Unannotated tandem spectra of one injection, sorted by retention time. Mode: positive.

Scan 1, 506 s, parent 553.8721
- 166.088	4
- 177.109	3
- 333.183	3
- 551.354	100
- 552.356	36

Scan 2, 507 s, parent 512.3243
- 133.087	4
- 144.076	5
- 146.090	2
- 166.090	3
- 177.112	3
- 188.101	2
- 221.136	2
- 289.159	3
- 333.188	4
- 377.209	4
- 385.243	2
- 419.225	3
- 509.325	7
- 509.818	3
- 510.332	2
- 512.323	100

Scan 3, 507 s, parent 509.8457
- 102.066	3
- 133.085	4
- 144.077	4
- 166.088	5
- 171.062	4
- 177.112	7
- 289.163	5
- 333.190	6
- 377.215	5
- 507.329	100
- 508.332	50

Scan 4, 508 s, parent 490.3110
- 102.067	3
- 133.086	6
- 144.076	3
- 166.088	3
- 177.112	6
- 221.135	3
- 283.166	2
- 289.164	6
- 333.191	8
- 419.226	3
- 481.259	3
- 487.304	5
- 487.357	4
- 487.803	6
- 488.289	2
- 488.363	3
- 490.309	100

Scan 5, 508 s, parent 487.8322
- 133.087	100
- 144.077	41
- 177.113	50
- 189.037	23
- 251.080	23
- 289.162	33
- 333.187	33
- 334.193	26
- 375.204	50
- 377.211	45
- 419.218	33
- 422.233	20
- 479.238	22
- 481.262	38
- 485.342	29

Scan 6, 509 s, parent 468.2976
- 133.085	3
- 144.077	5
- 177.114	5
- 178.119	2
- 221.141	3
- 289.162	3
- 333.189	4
- 334.191	2
- 377.210	4
- 385.173	3
- 419.227	2
- 465.291	4
- 465.786	5
- 466.297	2
- 468.297	100

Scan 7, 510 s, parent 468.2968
- 133.085	10
- 166.083	6
- 177.111	7
- 333.187	7
- 385.181	5
- 465.306	16
- 465.791	6
- 466.289	5
- 468.296	100

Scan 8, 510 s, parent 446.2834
- 133.085	9
- 144.078	8
- 177.113	13
- 333.185	5
- 377.216	10
- 419.221	10
- 421.253	7
- 443.271	7
- 443.331	10
- 443.775	7
- 444.281	5
- 444.330	8
- 446.282	100

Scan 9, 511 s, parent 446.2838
- 333.187	13
- 443.274	11
- 443.332	24
- 443.778	8
- 444.342	11
- 446.284	100

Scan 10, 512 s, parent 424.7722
- 324.323	100
- 325.330	16
- 385.175	14
- 424.772	41

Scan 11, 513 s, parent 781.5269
- 781.527	100

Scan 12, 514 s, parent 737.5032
- 734.566	1
- 737.502	100

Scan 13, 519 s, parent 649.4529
- 649.452	100

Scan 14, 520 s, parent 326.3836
- 184.206	12
- 186.224	82
- 187.225	14
- 326.382	100

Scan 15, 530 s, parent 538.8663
- 133.085	75
- 144.076	46
- 155.098	26
- 166.091	21
- 177.112	100
- 221.137	39
- 333.190	59
- 340.318	46
- 377.218	52
- 463.238	23

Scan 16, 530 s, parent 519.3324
- 133.084	8
- 144.076	6
- 166.089	5
- 177.111	5
- 221.137	3
- 289.168	4
- 333.191	7
- 359.211	3
- 377.214	6
- 516.327	4
- 516.827	3
- 517.371	98
- 519.331	100

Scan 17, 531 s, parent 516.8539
- 102.064	39
- 133.086	71
- 134.089	21
- 144.077	57
- 146.096	16
- 166.088	65
- 175.097	19
- 177.112	100
- 188.105	20
- 199.093	25
- 221.139	35
- 289.163	44
- 333.189	64
- 377.211	21
- 413.294	18
- 419.226	21
- 421.243	28
- 463.250	15

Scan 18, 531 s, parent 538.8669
- 133.086	100
- 144.077	37
- 155.100	36
- 166.090	33
- 177.113	56
- 188.103	27
- 221.138	28
- 333.189	37
- 340.316	32
- 377.214	35
- 525.292	27

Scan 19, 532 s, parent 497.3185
- 133.088	7
- 144.078	5
- 166.088	6
- 177.111	8
- 217.110	3
- 221.138	3
- 277.088	2
- 289.163	4
- 333.188	4
- 334.193	2
- 377.213	8
- 419.222	4
- 420.221	2
- 421.246	2
- 481.259	4
- 494.311	3
- 494.810	3
- 497.318	100

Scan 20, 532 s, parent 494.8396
- 124.079	24
- 133.087	77
- 134.093	45
- 144.076	75
- 146.094	33
- 166.088	73
- 177.112	100
- 188.101	28
- 221.138	33
- 289.157	44
- 333.185	71
- 375.193	22
- 377.213	35
- 413.279	24
- 419.217	37
- 421.241	26
- 443.291	29
- 481.263	25

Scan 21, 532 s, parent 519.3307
- 133.085	6
- 144.075	16
- 162.989	7
- 166.090	4
- 177.109	9
- 331.176	4
- 333.190	7
- 357.204	4
- 359.210	5
- 377.213	3
- 516.327	5
- 516.820	5
- 517.369	71
- 519.331	100

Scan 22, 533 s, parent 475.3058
- 131.068	2
- 133.085	5
- 135.097	2
- 144.075	3
- 166.092	2
- 177.112	4
- 178.112	2
- 188.103	2
- 233.069	2
- 289.161	2
- 333.188	5
- 375.210	3
- 377.212	3
- 378.213	2
- 472.298	3
- 472.793	5
- 473.345	45
- 475.304	100

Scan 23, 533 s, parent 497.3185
- 133.085	8
- 144.076	11
- 166.089	3
- 177.111	5
- 333.181	4
- 334.191	5
- 375.204	4
- 427.195	4
- 497.317	100

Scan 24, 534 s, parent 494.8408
- 133.085	82
- 144.077	39
- 166.088	32
- 177.111	100
- 289.162	19
- 333.184	37
- 421.238	21
- 427.200	38
- 481.262	26

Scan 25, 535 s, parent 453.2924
- 102.064	3
- 133.086	4
- 177.111	5
- 289.161	4
- 377.209	6
- 419.230	3
- 437.233	4
- 450.282	6
- 450.782	5
- 453.291	100

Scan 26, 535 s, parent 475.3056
- 133.084	8
- 166.091	4
- 177.114	8
- 188.101	4
- 289.157	3
- 334.199	4
- 375.225	5
- 377.212	7
- 413.285	4
- 472.793	7
- 473.344	57
- 475.306	100

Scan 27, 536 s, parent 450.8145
- 133.084	85
- 144.076	71
- 166.089	43
- 175.095	34
- 177.114	100
- 221.137	38
- 233.075	31
- 249.116	42
- 333.191	66
- 334.185	32
- 359.181	30
- 377.217	36
- 428.275	35
- 437.236	58

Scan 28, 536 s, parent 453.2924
- 133.085	7
- 144.075	5
- 233.067	4
- 333.183	4
- 334.192	5
- 437.234	6
- 450.284	7
- 450.779	6
- 451.787	4
- 453.294	100

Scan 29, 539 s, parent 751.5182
- 751.518	100

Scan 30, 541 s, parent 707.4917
- 707.491	100

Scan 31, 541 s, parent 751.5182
- 133.089	1
- 751.518	100

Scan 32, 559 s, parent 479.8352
- 102.067	18
- 133.085	84
- 144.078	40
- 166.090	40
- 177.113	100
- 188.102	17
- 199.090	24
- 240.114	18
- 283.174	25
- 333.186	32
- 375.205	28
- 377.211	42
- 437.249	18

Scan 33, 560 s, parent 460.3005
- 133.087	5
- 177.111	5
- 333.189	6
- 377.213	4
- 457.296	5
- 457.347	4
- 460.300	100

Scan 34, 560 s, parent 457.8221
- 133.086	95
- 144.076	66
- 166.087	47
- 177.110	90
- 221.134	48
- 333.188	100
- 377.220	54
- 435.281	40
- 435.770	42

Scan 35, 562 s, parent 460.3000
- 377.213	18
- 457.298	13
- 457.793	12
- 460.298	100

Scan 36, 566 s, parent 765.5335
- 177.113	1
- 765.533	100

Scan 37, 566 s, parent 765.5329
- 765.394	1
- 765.531	100

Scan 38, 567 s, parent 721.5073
- 721.414	2
- 721.506	100

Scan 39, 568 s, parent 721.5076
- 721.508	100

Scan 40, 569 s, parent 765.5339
- 133.086	5
- 765.532	100

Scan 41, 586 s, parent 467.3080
- 133.086	12
- 166.091	10
- 177.112	13
- 290.163	16
- 377.217	12
- 421.231	15
- 467.307	100

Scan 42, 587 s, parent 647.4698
- 647.471	100

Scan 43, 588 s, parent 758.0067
- 117.089	18
- 122.065	17
- 133.084	96
- 144.076	42
- 155.097	19
- 166.090	95
- 177.112	100
- 178.117	16
- 184.072	18
- 188.104	45
- 210.115	31
- 221.140	31
- 232.129	20
- 333.186	20
- 377.212	31
- 378.225	26
- 421.232	24
- 457.306	19

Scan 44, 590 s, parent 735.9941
- 111.118	28
- 124.081	16
- 133.086	100
- 134.088	17
- 144.076	84
- 145.079	16
- 146.094	33
- 166.089	36
- 177.111	85
- 188.103	46
- 210.115	21
- 221.139	22
- 287.145	16
- 289.164	16
- 331.167	20
- 357.339	15
- 377.211	36
- 421.243	20

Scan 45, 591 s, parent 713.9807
- 102.066	20
- 133.086	75
- 144.077	100
- 146.092	17
- 166.088	35
- 177.112	65
- 178.114	23
- 210.116	23
- 221.139	24
- 232.128	35
- 254.136	22
- 265.162	15
- 331.168	17
- 333.187	38
- 377.214	51
- 421.239	28
- 471.331	23
- 657.348	20

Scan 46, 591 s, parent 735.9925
- 133.085	94
- 144.077	40
- 166.088	55
- 177.111	100
- 210.116	47
- 221.138	45
- 333.190	38
- 377.217	32
- 735.997	28

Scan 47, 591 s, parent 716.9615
- 111.117	2
- 133.085	5
- 144.076	8
- 166.089	7
- 177.114	5
- 188.101	5
- 210.117	2
- 221.139	3
- 232.128	3
- 311.288	2
- 333.187	4
- 334.185	2
- 375.194	3
- 377.213	5
- 421.239	4
- 464.254	2
- 714.477	2
- 716.962	100

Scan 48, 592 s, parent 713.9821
- 131.072	29
- 133.086	100
- 144.077	63
- 166.088	65
- 175.096	19
- 177.111	60
- 178.117	20
- 188.102	42
- 221.139	34
- 265.169	28
- 289.157	19
- 333.185	35
- 375.199	29
- 377.212	53
- 419.219	29
- 421.242	32
- 701.394	20

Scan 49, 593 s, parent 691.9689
- 117.089	16
- 124.076	17
- 133.086	100
- 134.090	16
- 144.076	71
- 155.183	17
- 166.089	58
- 177.112	74
- 188.100	50
- 210.114	27
- 221.137	21
- 289.161	17
- 333.187	51
- 375.198	16
- 377.219	34
- 419.226	20
- 421.235	23
- 463.260	17

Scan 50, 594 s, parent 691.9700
- 124.078	18
- 133.086	100
- 144.077	92
- 155.097	20
- 166.088	70
- 177.112	79
- 188.102	30
- 199.128	20
- 210.115	26
- 221.138	49
- 289.161	25
- 313.311	23
- 333.187	50
- 375.202	25
- 377.218	25
- 421.246	33
- 443.298	24
- 471.328	42

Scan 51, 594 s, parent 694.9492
- 133.086	15
- 144.074	4
- 166.091	4
- 177.113	8
- 188.102	4
- 221.138	4
- 333.187	5
- 377.213	9
- 691.496	23
- 692.503	17
- 694.951	100

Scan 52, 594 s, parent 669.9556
- 117.091	15
- 124.083	15
- 133.086	100
- 144.078	41
- 161.117	12
- 166.089	34
- 177.112	78
- 188.103	35
- 210.113	18
- 221.138	30
- 287.148	11
- 289.164	21
- 311.295	12
- 333.190	31
- 375.201	11
- 377.216	38
- 421.237	25
- 457.309	13

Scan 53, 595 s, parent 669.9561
- 124.079	11
- 133.086	100
- 144.075	64
- 161.117	14
- 166.089	41
- 177.111	60
- 178.114	12
- 188.102	23
- 210.115	23
- 221.136	22
- 331.164	13
- 333.189	25
- 377.216	42
- 419.225	16
- 421.245	17
- 427.298	15
- 441.325	14
- 463.244	11

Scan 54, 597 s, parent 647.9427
- 124.080	15
- 133.085	100
- 134.091	18
- 144.077	48
- 166.089	25
- 177.111	80
- 188.099	16
- 199.092	11
- 210.114	14
- 221.138	22
- 289.161	19
- 313.311	16
- 333.187	26
- 334.186	11
- 375.200	17
- 377.213	25
- 421.242	36
- 595.329	12

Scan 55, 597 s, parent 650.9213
- 133.086	8
- 144.078	12
- 166.087	3
- 177.111	4
- 188.107	4
- 199.089	3
- 210.111	3
- 221.134	3
- 232.126	4
- 283.265	3
- 333.187	3
- 413.279	3
- 422.236	3
- 441.298	3
- 455.334	3
- 647.470	37
- 648.471	48
- 650.923	100

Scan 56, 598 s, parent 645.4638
- 102.069	17
- 133.085	71
- 134.089	10
- 144.076	27
- 155.179	9
- 161.114	10
- 177.110	100
- 188.102	20
- 210.116	17
- 221.137	21
- 222.137	8
- 327.196	8
- 333.188	10
- 343.316	12
- 377.217	14
- 415.251	11
- 416.259	11
- 626.494	10

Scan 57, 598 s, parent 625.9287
- 117.090	16
- 133.086	100
- 144.076	46
- 166.089	30
- 177.111	84
- 188.102	28
- 210.116	19
- 221.139	27
- 283.263	28
- 289.160	16
- 331.168	13
- 333.188	32
- 377.212	33
- 413.289	13
- 419.222	15
- 421.235	25
- 485.347	13
- 613.345	25

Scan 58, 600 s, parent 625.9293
- 133.086	44
- 134.088	7
- 144.074	18
- 166.089	11
- 177.113	20
- 221.137	11
- 283.263	100
- 284.264	30
- 333.191	7
- 371.231	6
- 377.213	18
- 419.220	7
- 613.347	9

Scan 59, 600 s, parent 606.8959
- 133.086	3
- 177.113	6
- 283.261	4
- 377.215	4
- 603.443	67
- 604.447	100
- 606.896	79

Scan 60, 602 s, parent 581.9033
- 133.086	75
- 134.091	13
- 144.076	48
- 166.092	33
- 177.111	58
- 188.101	25
- 221.137	16
- 283.262	100
- 284.262	15
- 333.189	31
- 377.211	23
- 419.220	12
- 421.242	10
- 457.328	14
- 471.326	17
- 485.345	13
- 515.359	10
- 569.315	12

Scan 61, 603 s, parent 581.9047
- 131.071	13
- 133.086	77
- 144.075	30
- 155.100	13
- 166.091	20
- 177.113	50
- 178.117	11
- 188.103	15
- 221.135	21
- 265.171	11
- 283.261	100
- 284.267	18
- 289.162	11
- 333.190	20
- 377.213	23
- 421.235	13
- 422.243	10
- 569.318	16

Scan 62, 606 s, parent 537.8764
- 102.071	10
- 117.092	12
- 133.086	100
- 144.076	56
- 155.097	9
- 166.089	28
- 177.112	29
- 188.104	15
- 210.115	9
- 221.136	15
- 283.262	23
- 289.164	17
- 333.187	24
- 377.217	22
- 421.245	11
- 427.303	10
- 441.316	13
- 525.282	15

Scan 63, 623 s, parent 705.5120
- 133.085	1
- 705.512	100

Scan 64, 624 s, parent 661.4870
- 661.488	100

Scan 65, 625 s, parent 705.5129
- 177.113	4
- 705.511	100

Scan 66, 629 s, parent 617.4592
- 615.445	1
- 617.459	100

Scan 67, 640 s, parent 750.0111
- 102.067	20
- 117.091	23
- 133.085	100
- 144.075	64
- 166.087	59
- 177.112	96
- 178.114	38
- 188.101	72
- 221.136	48
- 333.186	19
- 377.209	30
- 441.317	28
- 465.269	20
- 745.421	25

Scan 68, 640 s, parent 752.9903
- 133.086	8
- 144.077	7
- 166.088	7
- 177.110	14
- 188.100	9
- 375.198	5
- 377.207	6
- 752.989	100

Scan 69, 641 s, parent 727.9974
- 133.086	74
- 144.075	70
- 155.095	17
- 166.090	73
- 177.111	100
- 188.099	25
- 210.113	19
- 221.137	40
- 243.115	20
- 254.141	20
- 265.166	33
- 333.187	23
- 349.184	19
- 377.214	61
- 421.240	18
- 455.334	23
- 485.338	21
- 657.371	20

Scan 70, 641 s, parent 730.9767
- 133.085	14
- 144.076	15
- 166.090	6
- 177.109	14
- 178.115	4
- 188.100	10
- 210.113	5
- 314.229	3
- 333.185	5
- 377.209	5
- 421.241	4
- 422.245	3
- 513.386	3
- 527.386	3
- 543.383	3
- 728.495	4
- 728.999	4
- 730.974	100

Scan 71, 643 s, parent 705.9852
- 133.086	100
- 144.076	97
- 155.095	33
- 166.089	59
- 175.096	19
- 177.111	97
- 178.116	21
- 188.102	46
- 210.114	26
- 221.138	50
- 254.134	17
- 333.188	26
- 377.208	33
- 413.286	18
- 455.330	18
- 487.330	17
- 527.381	17
- 701.391	23

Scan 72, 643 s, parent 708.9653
- 133.086	6
- 144.075	10
- 166.088	8
- 177.111	7
- 188.101	4
- 210.114	3
- 221.134	3
- 232.129	3
- 265.168	2
- 287.145	2
- 333.188	5
- 377.210	6
- 421.237	5
- 422.239	3
- 701.395	4
- 705.972	2
- 708.965	100

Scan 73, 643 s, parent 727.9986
- 113.133	25
- 133.085	100
- 144.077	31
- 166.088	57
- 177.113	48
- 221.140	27
- 254.140	27
- 333.184	24
- 421.240	25

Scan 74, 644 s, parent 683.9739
- 133.086	99
- 134.090	19
- 144.077	100
- 166.090	71
- 177.112	75
- 188.103	61
- 210.114	30
- 221.141	40
- 232.130	25
- 265.164	20
- 331.175	15
- 333.188	32
- 377.212	40
- 385.257	15
- 419.216	22
- 421.239	25
- 465.268	17
- 543.373	17

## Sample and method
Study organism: Homo sapiens
Instrument: maXis
Run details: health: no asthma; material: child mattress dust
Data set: Mattress Dust
Accession: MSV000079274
